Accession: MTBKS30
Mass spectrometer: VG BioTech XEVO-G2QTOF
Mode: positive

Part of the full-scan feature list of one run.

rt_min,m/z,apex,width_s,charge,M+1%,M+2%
4.15,555.361,5.5e2,1,-,-,-
4.15,237.187,3.7e2,7,-,-,-
4.15,660.268,2.9e2,4,-,-,-
4.15,625.299,1.6e2,2,-,-,-
4.15,658.257,1.4e2,7,-,-,-
4.16,555.377,4.7e2,1,-,-,-
4.16,130.967,3.5e2,7,-,-,-
4.16,175.149,3.4e2,2,-,-,-
4.16,541.199,2.8e2,1,-,-,-
4.16,128.950,2.6e2,10,-,-,-
4.16,183.104,2.2e2,1,-,-,-
4.16,130.051,2.0e2,9,-,-,-
4.16,219.173,6.5e2,11,1,22,-
4.16,209.118,4.8e2,8,-,-,-
4.16,203.179,4.7e2,1,-,-,-
4.16,112.018,2.3e2,8,-,-,-
4.16,625.281,1.8e2,4,-,-,-
4.16,590.284,1.6e2,1,-,-,-
4.16,154.989,1.4e2,15,-,-,-
4.16,574.257,1.3e2,7,-,-,-
4.16,201.166,4.3e2,5,-,-,-
4.16,145.046,2.0e2,8,-,-,-
4.16,658.249,1.9e2,1,-,-,-
4.16,437.259,1.5e2,1,-,-,-
4.16,412.337,1.5e2,3,-,-,-
4.16,110.021,4.3e2,2,-,-,-
4.16,624.297,3.2e2,6,-,-,-
4.16,486.227,2.4e2,1,-,-,-
4.16,201.156,1.7e2,3,-,-,-
4.16,425.306,1.6e2,2,-,-,-
4.16,178.049,1.4e2,2,-,-,-
4.16,515.193,1.4e2,1,-,-,-
4.17,293.107,1.8e2,1,-,-,-
4.17,663.199,1.8e2,2,-,-,-
4.17,151.077,1.6e2,2,-,-,-
4.17,130.064,1.5e2,3,-,-,-
4.17,178.057,1.3e2,2,-,-,-
4.17,571.218,2.9e2,4,-,-,-
4.17,473.291,2.5e2,3,-,-,-
4.17,469.252,2.5e2,7,-,-,-
4.18,237.184,3.8e2,11,-,-,-
4.18,600.336,2.3e2,2,1,43,-
4.18,409.298,1.9e2,3,-,-,-
4.18,147.119,1.7e2,5,-,-,-
4.19,565.204,8.3e2,5,1,34,24
4.19,590.277,2.9e2,8,-,-,-
4.19,251.185,2.4e2,2,-,-,-
4.19,147.115,2.3e2,4,-,-,-
4.19,388.218,2.1e2,3,-,-,-
4.20,563.203,7.5e2,4,-,-,-
4.20,666.408,6.5e2,4,-,-,-
4.20,638.386,5.8e2,3,-,-,-
4.20,433.112,3.8e2,4,-,-,-
4.20,588.261,3.1e2,5,-,-,-
4.20,344.146,2.8e2,3,-,-,-
4.20,177.059,2.0e2,8,-,-,-
4.21,563.192,8.4e2,5,-,-,-
4.21,638.372,5.2e2,3,-,-,-
4.21,205.088,3.6e2,3,-,-,-
4.21,423.283,3.3e2,6,-,-,-
4.21,460.310,3.2e2,3,-,-,-
4.21,600.321,2.7e2,5,-,-,-
4.21,513.206,1.6e2,7,-,-,-
4.21,544.274,1.6e2,4,-,-,-
4.22,441.302,5.2e2,4,-,-,-
4.22,659.291,3.7e2,4,-,-,-
4.22,441.284,3.2e2,11,-,-,-
4.22,169.979,2.3e2,5,-,-,-
4.22,507.218,1.5e2,4,-,-,-
4.23,565.215,4.8e2,2,-,-,-
4.23,97.027,3.3e2,3,-,-,-
4.23,133.057,2.5e2,4,-,-,-
4.23,503.256,1.3e2,9,-,-,-
4.24,521.368,6.0e2,7,1,30,-
4.24,163.060,4.8e2,4,-,-,-
4.24,145.050,4.7e2,5,-,-,-
4.24,259.081,3.5e2,4,-,-,-
4.24,463.314,2.4e2,4,-,-,-
4.24,578.187,2.4e2,4,-,-,-
4.24,819.240,2.1e2,7,-,-,-
4.24,440.248,1.6e2,5,-,-,-
4.24,419.183,1.5e2,8,-,-,-
4.24,365.139,1.4e2,4,-,-,-
4.25,521.375,5.6e2,6,-,-,-
4.25,579.413,3.2e2,13,-,-,-
4.25,475.298,3.1e2,5,-,-,-
4.25,141.093,1.8e2,9,-,-,-
4.25,130.049,1.6e2,7,-,-,-
4.25,693.265,1.5e2,4,-,-,-
4.28,593.290,7.1e2,5,-,-,-
4.28,139.073,5.4e2,6,-,-,-
4.28,594.300,3.5e2,5,-,-,-
4.28,163.036,2.5e2,7,-,-,-
4.28,753.318,2.1e2,8,-,-,-
4.28,327.231,1.9e2,8,-,-,-
4.28,622.274,1.8e2,7,-,-,-
4.28,109.102,1.7e2,7,-,-,-
4.29,473.274,3.6e2,4,1,43,-
4.29,217.158,2.1e2,9,-,-,-
4.29,121.066,1.6e2,8,-,-,-
